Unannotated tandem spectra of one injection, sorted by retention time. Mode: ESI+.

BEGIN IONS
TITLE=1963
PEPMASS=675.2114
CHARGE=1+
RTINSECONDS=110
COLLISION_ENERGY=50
498.1501 100
558.1730 90
617.1873 84
71.2919 50
87.2848 43
126.8111 42
END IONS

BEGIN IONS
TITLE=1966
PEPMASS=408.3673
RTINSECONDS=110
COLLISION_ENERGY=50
82.1701 100
140.3003 85
89.0599 85
57.3612 76
150.3055 75
90.8965 69
END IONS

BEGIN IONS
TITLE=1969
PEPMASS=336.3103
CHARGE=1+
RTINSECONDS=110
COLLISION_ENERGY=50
51.6668 100
142.9269 96
107.0930 94
62.4568 88
126.7242 86
162.0298 79
END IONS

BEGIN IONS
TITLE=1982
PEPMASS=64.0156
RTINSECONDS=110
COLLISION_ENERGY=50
44.3391 100
END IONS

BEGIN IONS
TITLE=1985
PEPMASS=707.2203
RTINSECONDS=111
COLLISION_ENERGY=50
617.1840 100
498.1484 81
557.1559 72
183.7751 56
499.1466 55
505.4744 54
217.1059 48
END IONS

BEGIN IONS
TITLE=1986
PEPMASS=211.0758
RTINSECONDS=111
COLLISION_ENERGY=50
150.0546 100
190.6305 40
66.7212 38
201.3341 35
94.2497 30
83.3450 30
END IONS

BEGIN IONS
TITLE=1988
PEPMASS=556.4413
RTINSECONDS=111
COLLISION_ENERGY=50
190.4865 100
133.0855 100
76.9159 87
67.2451 84
141.5861 83
91.3518 82
77.5331 79
63.8358 75
END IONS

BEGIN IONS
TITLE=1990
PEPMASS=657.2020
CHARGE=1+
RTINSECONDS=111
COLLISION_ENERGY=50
557.1631 100
616.1781 96
213.3025 72
94.8852 71
196.5654 64
126.3040 64
112.3264 63
END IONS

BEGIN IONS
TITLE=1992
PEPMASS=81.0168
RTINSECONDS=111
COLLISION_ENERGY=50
81.0169 100
65.9934 23
63.0065 12
64.0143 3
42.0337 3
END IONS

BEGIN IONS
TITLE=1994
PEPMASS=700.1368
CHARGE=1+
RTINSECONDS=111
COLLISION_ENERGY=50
300.9374 100
137.3404 94
119.4045 93
117.5797 89
212.3144 85
END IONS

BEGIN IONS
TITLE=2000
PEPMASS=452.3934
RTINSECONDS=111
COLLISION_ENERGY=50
89.0600 100
51.0656 58
136.9034 54
75.9405 50
END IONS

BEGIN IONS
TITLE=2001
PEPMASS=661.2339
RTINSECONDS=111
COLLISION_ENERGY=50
557.1627 100
498.1476 87
485.1424 79
617.1841 58
544.1562 47
616.1796 39
615.1670 33
497.1421 33
543.1476 30
558.1718 29
483.1252 28
482.1203 23
484.1313 22
499.1516 16
82.8967 14
521.1617 14
END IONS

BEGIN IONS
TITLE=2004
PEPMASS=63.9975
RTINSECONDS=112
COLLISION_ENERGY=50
41.5503 100
52.8990 95
END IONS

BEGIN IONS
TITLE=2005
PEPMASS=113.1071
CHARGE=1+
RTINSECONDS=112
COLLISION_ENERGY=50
113.1073 100
69.0779 8
END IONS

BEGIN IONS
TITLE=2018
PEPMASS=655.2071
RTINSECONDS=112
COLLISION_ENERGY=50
608.6313 100
475.8602 100
582.2319 96
478.2908 95
END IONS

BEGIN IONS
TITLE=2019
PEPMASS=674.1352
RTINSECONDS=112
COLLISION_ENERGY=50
557.1673 100
616.1753 95
498.1507 85
497.1454 43
521.1379 28
327.1927 20
159.1943 19
END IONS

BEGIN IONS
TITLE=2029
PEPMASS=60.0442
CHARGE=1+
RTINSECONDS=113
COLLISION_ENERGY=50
60.0443 100
43.0178 36
42.0338 1
END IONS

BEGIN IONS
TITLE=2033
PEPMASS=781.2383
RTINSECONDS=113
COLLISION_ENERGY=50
614.1792 100
555.1667 72
496.1550 55
495.1474 31
481.1271 8
645.7080 8
290.8897 7
470.0223 6
END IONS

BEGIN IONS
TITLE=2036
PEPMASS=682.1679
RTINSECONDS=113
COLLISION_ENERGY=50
431.0509 100
448.6179 99
592.1726 94
78.0253 90
END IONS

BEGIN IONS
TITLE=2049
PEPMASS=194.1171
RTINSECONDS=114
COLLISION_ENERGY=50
135.0443 100
194.1183 48
58.0651 34
107.0494 26
61.9719 18
END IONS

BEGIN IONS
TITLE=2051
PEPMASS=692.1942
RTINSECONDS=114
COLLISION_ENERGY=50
614.1798 100
496.1520 59
555.1671 58
343.8220 33
588.9548 31
END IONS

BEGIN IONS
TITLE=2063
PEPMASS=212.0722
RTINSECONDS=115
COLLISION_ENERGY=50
150.0548 100
58.0650 25
94.0653 12
212.0723 12
END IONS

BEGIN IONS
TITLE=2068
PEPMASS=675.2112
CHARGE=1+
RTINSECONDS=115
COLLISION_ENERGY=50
499.1535 100
558.1702 92
617.1806 88
498.1471 64
557.1551 54
403.8771 53
END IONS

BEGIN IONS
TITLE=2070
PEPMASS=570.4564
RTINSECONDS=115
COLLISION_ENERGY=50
254.4955 100
84.3650 87
156.9232 83
333.0983 80
END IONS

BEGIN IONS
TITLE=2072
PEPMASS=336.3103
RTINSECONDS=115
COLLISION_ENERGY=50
204.9519 100
324.5938 98
130.6040 88
122.4405 88
89.0599 85
90.5365 83
130.2371 83
END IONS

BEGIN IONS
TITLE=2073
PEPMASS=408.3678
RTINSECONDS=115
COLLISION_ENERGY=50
401.0261 100
320.4488 100
120.3988 98
151.6255 96
243.3432 95
387.9872 95
228.4362 95
210.5649 92
253.8449 89
59.7574 89
119.5284 85
END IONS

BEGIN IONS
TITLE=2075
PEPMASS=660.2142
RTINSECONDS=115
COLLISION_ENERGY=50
616.1770 100
557.1614 79
498.1514 46
497.1458 33
632.1755 29
483.1295 15
413.3242 13
185.9897 11
END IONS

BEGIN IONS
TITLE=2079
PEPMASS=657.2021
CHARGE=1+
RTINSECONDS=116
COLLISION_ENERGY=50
498.1547 100
167.0920 96
384.4152 84
207.8024 83
END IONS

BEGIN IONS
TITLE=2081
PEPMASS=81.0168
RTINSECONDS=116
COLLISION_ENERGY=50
81.0169 100
65.9934 24
63.0064 11
42.0337 3
64.0142 2
END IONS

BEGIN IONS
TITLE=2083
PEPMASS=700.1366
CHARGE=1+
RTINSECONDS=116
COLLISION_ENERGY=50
325.5091 100
94.7480 98
190.1093 96
157.8261 89
102.5520 88
END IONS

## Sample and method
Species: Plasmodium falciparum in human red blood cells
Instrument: Thermo Orbitrap Exploris 240
Dose: 41 µM
Strain: PfD7-GFP
Time: 12 h
Health: infected
Material: red blood cells
Sample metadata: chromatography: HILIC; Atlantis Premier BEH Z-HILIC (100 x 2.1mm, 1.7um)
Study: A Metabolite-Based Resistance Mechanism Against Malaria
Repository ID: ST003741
